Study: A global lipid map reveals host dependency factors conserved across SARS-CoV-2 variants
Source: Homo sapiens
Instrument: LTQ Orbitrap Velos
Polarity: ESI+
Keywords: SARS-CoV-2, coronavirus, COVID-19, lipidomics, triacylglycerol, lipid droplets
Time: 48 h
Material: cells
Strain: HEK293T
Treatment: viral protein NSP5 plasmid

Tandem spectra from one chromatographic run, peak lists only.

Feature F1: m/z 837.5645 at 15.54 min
* 652.5007 / 100
* 650.8402 / 13
* 819.7665 / 13
* 777.6284 / 11
* 779.8540 / 10
* 820.5902 / 9
* 801.3079 / 9
* 481.3257 / 7
* 763.6880 / 6
* 778.6034 / 6
* 664.4373 / 5
* 800.1416 / 5
* 755.5041 / 4
* 752.4734 / 4
* 653.5983 / 4
* 441.3872 / 4
* 391.0895 / 4
* 487.3663 / 4
* 582.1015 / 3
* 526.1609 / 3
* 693.7081 / 3
* 696.5793 / 3
* 577.5676 / 3
* 705.1500 / 3
* 621.4874 / 3
* 796.8111 / 3
* 538.4526 / 3
* 580.6524 / 3
* 527.4629 / 3
* 369.3187 / 3
* 739.5135 / 3
* 754.8981 / 3
* 513.4189 / 2
* 341.4192 / 2
* 578.4008 / 2
* 740.7061 / 2

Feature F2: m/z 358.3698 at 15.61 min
* 340.4059 / 100
* 339.4003 / 32
* 341.2551 / 19
* 248.3038 / 12
* 284.3268 / 8
* 145.1601 / 8
* 106.1219 / 7
* 87.8720 / 6
* 313.3551 / 6
* 325.3701 / 5
* 128.0984 / 4
* 330.0565 / 4
* 228.2638 / 3
* 285.2724 / 3
* 263.1083 / 3
* 298.0609 / 3
* 190.1637 / 3
* 127.0179 / 3
* 299.8657 / 2

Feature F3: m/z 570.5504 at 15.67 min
* 272.2888 / 100
* 225.1384 / 41
* 254.2905 / 19
* 328.3099 / 14
* 496.5718 / 10
* 135.0460 / 8
* 123.0467 / 6
* 149.1475 / 6
* 121.0291 / 5
* 137.0257 / 4
* 207.1508 / 4
* 153.1459 / 3
* 151.1506 / 3
* 553.4380 / 3
* 163.1327 / 2
* 125.0317 / 2
* 144.0155 / 2
* 514.5300 / 2
* 281.3481 / 2
* 150.1203 / 2
* 283.3504 / 2
* 173.1928 / 2
* 223.1522 / 1
* 292.3544 / 1
* 552.5606 / 1
* 191.2327 / 1
* 299.2007 / 1
* 127.0870 / 1
* 177.2244 / 1
* 186.2319 / 1

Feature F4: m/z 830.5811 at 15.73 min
* 743.4811 / 100
* 744.5735 / 30
* 771.5485 / 18
* 463.2100 / 15
* 812.5834 / 15
* 571.5576 / 14
* 570.6649 / 14
* 749.4731 / 10
* 565.6965 / 10
* 266.0992 / 9
* 745.5490 / 9
* 772.6265 / 9
* 461.3335 / 9
* 811.8091 / 9
* 184.1385 / 8
* 283.1166 / 7
* 813.7660 / 6
* 785.3101 / 6
* 689.8462 / 6
* 402.4216 / 6
* 646.2634 / 6
* 741.8569 / 5
* 645.5253 / 5
* 346.4010 / 5
* 548.3630 / 5
* 586.7413 / 5
* 684.7086 / 5
* 597.7875 / 5
* 595.1885 / 4
* 647.5696 / 4
* 377.9999 / 4
* 569.9247 / 4
* 707.6744 / 4
* 434.3187 / 4
* 623.7022 / 4
* 794.7255 / 3

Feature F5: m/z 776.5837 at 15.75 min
* 522.3599 / 100
* 504.3619 / 45
* 184.0551 / 33
* 717.4061 / 8
* 758.5916 / 7
* 505.0543 / 2
* 593.5236 / 1

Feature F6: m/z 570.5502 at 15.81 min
* 272.3091 / 100
* 225.2238 / 51
* 254.2867 / 23
* 328.3907 / 12
* 135.0876 / 10
* 137.0877 / 6
* 149.0701 / 6
* 123.0915 / 5
* 121.1603 / 5
* 207.2231 / 4
* 163.1680 / 3
* 514.5801 / 3
* 151.1871 / 3
* 172.1254 / 3
* 153.1536 / 2
* 310.3882 / 2
* 327.7178 / 2
* 177.2306 / 1
* 346.2814 / 1
* 243.2975 / 1
* 273.0714 / 1
* 330.2939 / 1
* 223.2291 / 1
* 157.1458 / 1
* 299.3745 / 1
* 281.3456 / 1
* 131.1743 / 1

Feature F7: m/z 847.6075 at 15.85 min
* 789.5584 / 100
* 506.3098 / 54
* 829.6254 / 36
* 283.1469 / 36
* 746.6580 / 35
* 509.3998 / 35
* 507.3500 / 22
* 788.2914 / 21
* 463.3757 / 21
* 586.5854 / 20
* 505.2522 / 20
* 565.3035 / 20
* 762.6053 / 16
* 462.7064 / 15
* 459.3400 / 14
* 662.7786 / 12
* 784.4977 / 10
* 735.7883 / 10
* 222.1290 / 10
* 648.7065 / 9
* 587.5344 / 9
* 604.6495 / 9
* 726.3703 / 9
* 761.4866 / 8
* 517.3466 / 7
* 487.5933 / 7
* 787.1653 / 7
* 564.2198 / 7
* 399.4875 / 6
* 773.6983 / 6
* 568.8025 / 6
* 461.3706 / 5
* 510.3713 / 5
* 284.1740 / 5
* 776.4956 / 5
* 435.2821 / 5

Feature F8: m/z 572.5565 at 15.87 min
* 273.2445 / 100
* 272.2047 / 71
* 274.2731 / 41
* 226.2013 / 39
* 225.1723 / 37
* 329.2975 / 16
* 254.2250 / 15
* 149.1900 / 13
* 227.1482 / 11
* 554.7717 / 11
* 137.1230 / 10
* 256.3025 / 9
* 135.0971 / 9
* 124.0337 / 9
* 330.3366 / 7
* 121.1280 / 7
* 328.3723 / 7
* 136.1128 / 7
* 498.5955 / 7
* 555.4935 / 7
* 123.0012 / 6
* 516.5219 / 6
* 122.0268 / 6
* 497.6045 / 6
* 207.2010 / 6
* 138.1360 / 5
* 172.2206 / 5
* 208.2099 / 5
* 151.1802 / 5
* 144.1610 / 4
* 153.1579 / 4
* 150.1510 / 4
* 496.5402 / 4
* 224.1750 / 4
* 152.0979 / 3
* 125.1242 / 3

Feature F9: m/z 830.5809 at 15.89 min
* 743.4740 / 100
* 744.4835 / 32
* 772.5686 / 30
* 570.5959 / 24
* 771.5461 / 19
* 645.6431 / 16
* 812.8012 / 15
* 266.0749 / 15
* 463.2563 / 15
* 745.6069 / 13
* 571.6271 / 11
* 748.7942 / 8
* 565.4572 / 7
* 523.6356 / 6
* 811.7283 / 6
* 685.5988 / 6
* 475.2805 / 5
* 433.2347 / 5
* 658.7838 / 5
* 549.2463 / 5
* 689.6119 / 5
* 518.3315 / 5
* 574.8866 / 5
* 816.6326 / 4
* 780.4947 / 4
* 800.4154 / 4
* 515.3127 / 4
* 770.6444 / 4
* 495.3512 / 4
* 461.2188 / 4
* 775.2698 / 4
* 742.1667 / 4
* 763.6056 / 4
* 208.0161 / 4
* 794.9887 / 4
* 587.6133 / 4

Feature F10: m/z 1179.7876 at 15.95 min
* 1148.6592 / 100
* 874.5961 / 66
* 1093.8784 / 48
* 592.0569 / 46
* 1105.7847 / 42
* 659.4229 / 41
* 1032.5691 / 39
* 1147.6307 / 37
* 861.2529 / 37
* 1051.3878 / 36
* 795.1566 / 32
* 875.6741 / 32
* 759.0131 / 31
* 826.4595 / 30
* 919.7640 / 28
* 890.0473 / 28
* 739.4198 / 28
* 1094.5978 / 28
* 941.6918 / 28
* 1071.2134 / 28
* 1161.5442 / 26
* 1123.7590 / 24
* 1028.9553 / 24
* 847.3318 / 23
* 897.9780 / 21
* 1097.5156 / 19
* 844.5920 / 18
* 1111.3677 / 17
* 1164.1111 / 17
* 1162.5465 / 16
* 738.4474 / 16
* 515.4414 / 15
* 896.0380 / 15
* 877.3775 / 15
* 985.8539 / 14
* 729.4639 / 14

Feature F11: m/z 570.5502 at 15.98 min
* 272.2310 / 100
* 225.1104 / 60
* 254.2386 / 19
* 496.5746 / 11
* 328.2904 / 10
* 135.0294 / 9
* 149.1290 / 6
* 553.4414 / 5
* 137.0221 / 5
* 172.2028 / 4
* 121.1241 / 3
* 125.1404 / 3
* 151.1840 / 3
* 123.1303 / 3
* 207.2535 / 3
* 153.1179 / 2
* 283.3094 / 2
* 552.6819 / 2
* 165.1611 / 2
* 177.1613 / 2
* 212.1868 / 2
* 253.1574 / 2
* 136.1141 / 2
* 310.3228 / 2
* 371.1785 / 1
* 210.2546 / 1
* 243.2826 / 1
* 139.0857 / 1
* 150.1835 / 1
* 252.2466 / 1
* 163.2019 / 1
* 173.2198 / 1
* 299.3363 / 1
* 226.2641 / 1

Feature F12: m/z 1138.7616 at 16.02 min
* 563.2302 / 100
* 731.4182 / 96
* 675.3563 / 83
* 619.2944 / 55
* 219.1757 / 52
* 787.4831 / 36
* 843.5473 / 32
* 415.1780 / 21
* 471.2430 / 9
* 711.2942 / 9
* 527.3055 / 9
* 729.3000 / 8
* 767.3552 / 8
* 879.4915 / 6
* 986.9689 / 6
* 785.3643 / 6
* 137.1024 / 6
* 495.5163 / 5
* 900.2138 / 4
* 186.9860 / 4
* 205.1257 / 4
* 164.0354 / 4
* 636.6140 / 4
* 338.6791 / 4
* 239.9939 / 4
* 102.9491 / 3

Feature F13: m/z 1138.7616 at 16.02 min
* 729.0364 / 100
* 785.1092 / 98
* 731.3533 / 77
* 841.1941 / 63
* 675.3014 / 56
* 563.1589 / 31
* 619.2436 / 31
* 897.1893 / 27
* 840.2322 / 20
* 783.9685 / 15
* 787.3740 / 14
* 843.5186 / 12
* 727.4484 / 11
* 786.0361 / 6
* 896.2272 / 5
* 839.3715 / 4
* 953.4800 / 4
* 842.5805 / 4
* 895.5397 / 4
* 899.5811 / 3
* 783.1949 / 3
* 879.5195 / 3
* 952.4370 / 3
* 726.5948 / 3
* 838.4804 / 2
* 729.7471 / 2
* 898.0751 / 1
* 782.4092 / 1
* 823.3685 / 1
* 894.7259 / 1
* 563.9061 / 1
* 935.5635 / 1

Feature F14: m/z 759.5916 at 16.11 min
* 701.6400 / 100
* 618.5153 / 25
* 700.6857 / 23
* 716.4207 / 21
* 574.6334 / 8
* 572.4752 / 7
* 573.7094 / 4
* 699.4761 / 3
* 433.2723 / 3
* 399.4459 / 3
* 709.6423 / 3
* 282.1535 / 2
* 503.9502 / 2
* 281.1377 / 2
* 184.1144 / 1
* 697.7516 / 1
* 430.1978 / 1
* 447.3623 / 1
* 702.5829 / 1
* 759.5872 / 1
* 619.8194 / 1
* 741.5327 / 1
* 617.4109 / 1
* 640.9175 / 1
* 642.6787 / 1

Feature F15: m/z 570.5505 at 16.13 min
* 272.2737 / 100
* 225.1730 / 50
* 254.2751 / 20
* 328.3359 / 15
* 496.5091 / 12
* 135.0719 / 11
* 149.1236 / 8
* 121.0961 / 5
* 207.2123 / 5
* 172.1840 / 4
* 137.1571 / 4
* 151.0909 / 3
* 514.5849 / 3
* 153.0561 / 3
* 283.3248 / 2
* 139.1771 / 2
* 125.1551 / 1
* 186.2204 / 1
* 299.2766 / 1
* 150.1281 / 1
* 164.1979 / 1
* 173.1390 / 1
* 497.1261 / 1
* 165.1651 / 1

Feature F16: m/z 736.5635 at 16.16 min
* 184.0746 / 100
* 104.1075 / 36
* 595.4734 / 26
* 311.2602 / 20
* 125.0002 / 7
* 674.9560 / 6
* 185.0780 / 6
* 271.2291 / 6
* 522.4735 / 5
* 132.8234 / 5
* 146.0612 / 5
* 185.1884 / 5
* 190.1732 / 5

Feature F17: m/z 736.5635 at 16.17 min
* 595.4579 / 100
* 678.6076 / 27
* 718.6053 / 19
* 719.6155 / 7
* 184.1127 / 7
* 677.6930 / 5
* 341.3600 / 5
* 563.4272 / 3
* 463.3504 / 3
* 450.3722 / 3
* 482.2521 / 2
* 551.6208 / 2
* 596.4298 / 2
* 649.5806 / 2
* 569.6922 / 1
* 663.7865 / 1
* 570.6783 / 1
* 305.2297 / 1
* 480.2495 / 1
* 465.5504 / 1
* 187.1728 / 1

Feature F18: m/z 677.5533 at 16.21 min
* 184.0745 / 100
* 185.0783 / 31
* 186.0791 / 12
* 322.6978 / 1
* 195.8444 / 1
* 104.1077 / 1
* 312.0270 / 1
* 385.9075 / 1
* 628.2885 / 1
* 519.2130 / 1

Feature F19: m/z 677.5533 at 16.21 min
* 184.0401 / 100
* 185.1354 / 26
* 659.6430 / 12
* 186.1544 / 6
* 145.1283 / 2
* 339.2667 / 2

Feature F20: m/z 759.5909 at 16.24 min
* 701.6184 / 100
* 281.2237 / 14
* 184.1146 / 13
* 574.7122 / 13
* 700.5609 / 12
* 573.1953 / 10
* 309.2855 / 7
* 570.7701 / 7
* 610.7100 / 7
* 433.3516 / 7
* 355.1241 / 6
* 642.4969 / 6
* 741.8616 / 6
* 505.2531 / 6
* 477.0703 / 5
* 689.7982 / 5
* 450.2344 / 5
* 675.7643 / 5
* 177.0884 / 4
* 618.4200 / 4
* 246.2113 / 4
* 488.3130 / 4
* 376.2529 / 4
* 446.8633 / 3
* 698.4942 / 3
* 283.1427 / 3
* 166.1704 / 3
* 605.4478 / 3
* 483.4179 / 2
* 503.4371 / 2
* 699.6335 / 2
* 498.2618 / 2
* 264.0385 / 2
* 457.1832 / 1
* 704.2856 / 1
* 175.0788 / 1

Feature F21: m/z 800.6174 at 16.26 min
* 617.4573 / 100
* 146.9826 / 48
* 184.0744 / 33
* 595.4760 / 24
* 713.4951 / 19
* 741.4487 / 18
* 712.4911 / 12
* 461.2554 / 8
* 460.2534 / 8
* 462.2588 / 5
* 340.2937 / 4
* 570.5553 / 4
* 513.2414 / 4
* 339.2924 / 4
* 616.5026 / 4
* 459.2501 / 3
* 341.3001 / 2
* 601.4312 / 2
* 413.2085 / 2
* 450.2981 / 2
* 261.7175 / 2
* 204.9101 / 2
* 97.1017 / 2
* 682.4483 / 2
* 511.1899 / 2
* 323.9492 / 2
* 334.0030 / 2
* 109.1015 / 2
* 484.1135 / 2
* 622.7272 / 2
* 239.9403 / 2
* 94.8728 / 2
* 321.0654 / 2
* 197.8167 / 2
* 129.0620 / 2
* 277.2068 / 2

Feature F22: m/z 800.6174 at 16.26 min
* 741.4324 / 100
* 617.4629 / 14
* 713.5177 / 12
* 712.4871 / 11
* 740.4586 / 8
* 460.2094 / 7
* 461.2523 / 6
* 459.2343 / 4
* 570.6222 / 4
* 230.9210 / 3
* 781.5960 / 2
* 184.0074 / 2
* 742.5635 / 2
* 462.2388 / 1
* 511.0718 / 1
* 782.5089 / 1

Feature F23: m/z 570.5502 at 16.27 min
* 272.3034 / 100
* 225.1654 / 44
* 254.2630 / 16
* 496.5434 / 13
* 328.3313 / 12
* 135.0716 / 9
* 149.1678 / 7
* 123.1208 / 5
* 137.0978 / 5
* 207.1405 / 5
* 121.1224 / 4
* 271.3189 / 4
* 163.1469 / 4
* 153.0474 / 3
* 151.1796 / 3
* 158.1815 / 2
* 144.1526 / 2
* 125.1448 / 2
* 514.5751 / 2
* 165.1727 / 2
* 223.1684 / 1
* 148.1535 / 1
* 173.1689 / 1
* 299.3089 / 1

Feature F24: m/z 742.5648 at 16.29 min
* 184.0189 / 100
* 618.4745 / 69
* 724.8724 / 16
* 683.6274 / 15
* 698.7174 / 13
* 570.7435 / 11
* 697.7902 / 9
* 686.9464 / 6
* 619.5700 / 6
* 601.5615 / 5
* 305.2943 / 5
* 666.7326 / 5
* 725.6511 / 5
* 684.6935 / 5
* 390.4118 / 4
* 682.6452 / 4
* 478.5075 / 4
* 570.0991 / 4
* 553.0115 / 4
* 617.3634 / 4
* 266.2420 / 4
* 680.9180 / 4
* 535.6453 / 4
* 696.9443 / 3
* 470.2125 / 3
* 606.6968 / 3
* 564.6996 / 3
* 166.0787 / 3
* 732.9764 / 2
* 295.2032 / 2
* 466.4489 / 2
* 604.5803 / 2
* 292.2003 / 2
* 664.6128 / 2
* 264.1852 / 2
* 420.2697 / 2

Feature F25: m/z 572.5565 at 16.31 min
* 273.2665 / 100
* 272.2743 / 81
* 225.1262 / 43
* 226.1511 / 39
* 274.2495 / 35
* 255.2968 / 25
* 254.2829 / 20
* 329.3552 / 14
* 498.5717 / 14
* 135.1127 / 12
* 227.1993 / 11
* 497.5574 / 11
* 137.0780 / 9
* 330.3622 / 9
* 136.1176 / 8
* 328.3253 / 8
* 151.1277 / 7
* 123.0762 / 7
* 150.1660 / 7
* 122.1285 / 6
* 207.1550 / 6
* 149.1439 / 5
* 121.0409 / 5
* 125.0867 / 5
* 164.1498 / 4
* 163.1705 / 4
* 158.1682 / 3
* 152.1980 / 3
* 515.7097 / 3
* 154.1181 / 3
* 283.3099 / 3
* 174.2235 / 2
* 159.1775 / 2
* 284.2961 / 2
* 165.1096 / 2
* 496.7091 / 2

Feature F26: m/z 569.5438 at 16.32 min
* 271.3046 / 100
* 225.1646 / 55
* 327.3224 / 17
* 253.2711 / 17
* 495.5652 / 13
* 149.0741 / 10
* 135.0273 / 9
* 137.1635 / 6
* 207.2328 / 6
* 121.1112 / 5
* 272.2983 / 5
* 153.0439 / 4
* 123.0764 / 4
* 163.1853 / 3
* 131.0364 / 3
* 551.4692 / 3
* 125.1363 / 3
* 513.6853 / 3
* 165.1475 / 3
* 171.2099 / 2
* 136.0745 / 2
* 173.1947 / 2
* 254.2893 / 1
* 109.1079 / 1
* 223.2540 / 1
* 299.2963 / 1
* 133.1181 / 1

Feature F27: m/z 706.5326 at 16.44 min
* 184.0745 / 100
* 185.0780 / 28
* 186.0789 / 12
* 184.1032 / 1
* 125.0003 / 1

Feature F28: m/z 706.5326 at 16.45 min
* 183.9959 / 100
* 184.9816 / 32
* 185.9834 / 15
* 469.3455 / 1

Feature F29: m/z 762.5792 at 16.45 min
* 184.0742 / 100
* 324.0034 / 7
* 468.1634 / 6
* 612.7611 / 5
* 593.3617 / 5
* 710.3342 / 5
* 438.4709 / 5
* 343.1717 / 5
* 185.0780 / 5
* 602.2814 / 5
* 300.3503 / 4
* 103.0588 / 4
* 170.8222 / 4
* 132.8372 / 4
* 101.0571 / 4
* 136.8265 / 4
* 126.1206 / 4

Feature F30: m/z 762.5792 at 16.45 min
* 621.5408 / 100
* 704.5836 / 42
* 577.5925 / 33
* 184.0794 / 28
* 550.1992 / 20
* 703.6006 / 17
* 563.5928 / 9
* 745.6068 / 8
* 450.3954 / 8
* 576.5493 / 6
* 583.7590 / 6
* 476.3649 / 5
* 727.5619 / 5
* 668.7407 / 5
* 467.2965 / 5
* 522.3375 / 4
* 179.0830 / 4
* 575.6094 / 4
* 701.5437 / 3
* 719.4995 / 3
* 681.1608 / 3
* 700.4437 / 3
* 405.3383 / 3
* 702.7775 / 2
* 521.3811 / 2
* 433.0830 / 2
* 663.6435 / 2
* 584.4522 / 2
* 603.6400 / 2
* 641.4967 / 2
* 548.4471 / 2
* 409.1423 / 2
* 743.8250 / 2
* 726.5449 / 2
* 744.6345 / 2
* 413.3372 / 2

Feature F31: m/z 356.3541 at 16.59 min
* 356.3577 / 100
* 339.3856 / 31
* 250.2973 / 11
* 313.1855 / 11
* 297.3022 / 9
* 265.0309 / 9
* 264.3015 / 8
* 152.1599 / 6
* 270.0888 / 5
* 97.0189 / 5
* 196.8667 / 5
* 95.0963 / 4
* 296.3022 / 3
* 101.9751 / 3
* 103.0291 / 3
* 280.1103 / 2
* 196.1874 / 2
* 268.7929 / 2
* 300.2146 / 2
* 249.1130 / 1

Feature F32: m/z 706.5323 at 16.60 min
* 184.0743 / 100
* 185.0779 / 28
* 186.0787 / 11
* 125.0005 / 1

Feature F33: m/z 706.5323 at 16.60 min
* 183.9938 / 100
* 184.9881 / 33
* 185.9836 / 15
* 688.6293 / 1
* 565.4685 / 1

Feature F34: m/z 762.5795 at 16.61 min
* 621.4810 / 100
* 184.0121 / 14
* 577.4706 / 11
* 703.5512 / 10
* 704.5292 / 4
* 702.4454 / 4
* 550.4217 / 4
* 622.2748 / 3
* 744.5439 / 2
* 730.6759 / 2
* 732.7797 / 2
* 337.3940 / 2
* 719.5555 / 2
* 524.4141 / 2
* 494.3820 / 2
* 563.6239 / 1
* 584.9396 / 1

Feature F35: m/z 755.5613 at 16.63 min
* 184.0743 / 100
* 570.5490 / 16
* 185.0778 / 13
* 222.0149 / 11
* 120.9673 / 3
* 572.4866 / 2
* 441.8889 / 2
* 178.8624 / 2
* 443.7285 / 2
* 591.0846 / 1
* 223.0189 / 1
* 109.1016 / 1
* 605.2375 / 1
* 118.9439 / 1
* 576.7269 / 1
* 368.7451 / 1
* 94.9325 / 1
* 306.1140 / 1
* 130.0084 / 1
* 198.9242 / 1
* 95.0864 / 1
* 439.4948 / 1
* 566.9682 / 1
* 287.1638 / 1
* 395.8797 / 1
* 94.9006 / 1
* 164.1737 / 1
* 95.9489 / 1
* 140.8835 / 1

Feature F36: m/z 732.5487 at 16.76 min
* 184.0359 / 100
* 185.0405 / 28
* 186.0513 / 10
* 496.3955 / 1

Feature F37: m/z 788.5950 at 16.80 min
* 730.5532 / 100
* 603.6378 / 52
* 647.6883 / 34
* 728.7701 / 26
* 184.1222 / 26
* 729.5507 / 25
* 770.5837 / 24
* 771.6119 / 21
* 610.6778 / 20
* 577.6768 / 15
* 476.3273 / 11
* 745.3654 / 9
* 602.7178 / 8
* 589.6231 / 8
* 450.3727 / 6
* 756.7086 / 5
* 506.3134 / 4
* 532.4234 / 3
* 575.5862 / 3
* 736.5725 / 3
* 522.3306 / 3
* 185.0251 / 3
* 375.3752 / 3
* 718.4800 / 3
* 712.4219 / 3
* 727.7401 / 3
* 671.4326 / 3
* 433.3987 / 2
* 706.5800 / 2
* 547.4903 / 2
* 744.5787 / 2
* 731.3448 / 2
* 508.7187 / 2
* 452.2993 / 2
* 478.4913 / 2
* 219.1074 / 2

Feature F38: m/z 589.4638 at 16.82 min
* 313.2938 / 100
* 531.3666 / 75
* 571.7557 / 11
* 251.3043 / 9
* 532.0179 / 7
* 265.3210 / 6
* 570.8428 / 5
* 339.3758 / 5
* 529.6654 / 5
* 341.3681 / 4
* 175.0879 / 4
* 135.1405 / 3
* 239.2294 / 3
* 299.3504 / 2
* 292.2869 / 2
* 515.6180 / 2
* 554.3411 / 2
* 517.5234 / 2
* 275.2536 / 2
* 478.5531 / 2
* 555.4966 / 2
* 245.2999 / 2
* 460.2800 / 2
* 283.2720 / 2
* 262.1076 / 2
* 367.3004 / 2
* 277.1869 / 2
* 497.5358 / 2
* 249.2516 / 1
* 572.5021 / 1
* 425.4660 / 1
* 553.5808 / 1
* 314.1086 / 1
* 153.0611 / 1
* 309.1740 / 1
* 325.2777 / 1

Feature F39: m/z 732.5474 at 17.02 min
* 183.9847 / 100
* 184.9778 / 28
* 185.9803 / 11
* 673.4146 / 1

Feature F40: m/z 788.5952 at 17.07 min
* 603.6089 / 100
* 730.5756 / 86
* 647.5860 / 46
* 184.0484 / 37
* 729.6366 / 19
* 732.5536 / 17
* 771.5541 / 16
* 589.5295 / 10
* 770.5394 / 9
* 367.2462 / 8
* 706.6078 / 7
* 744.4024 / 7
* 602.8792 / 6
* 601.7516 / 6
* 570.3826 / 5
* 506.4329 / 5
* 731.6171 / 5
* 608.6549 / 5
* 458.1885 / 5
* 504.2260 / 4
* 287.2883 / 4
* 728.8148 / 4
* 368.3633 / 3
* 610.5457 / 3
* 390.3380 / 3
* 475.2234 / 3
* 460.2695 / 3
* 443.2779 / 3
* 406.9442 / 3
* 616.8801 / 3
* 604.6675 / 3
* 648.3188 / 3
* 507.2479 / 3
* 701.1491 / 3
* 431.2880 / 3
* 424.2632 / 3
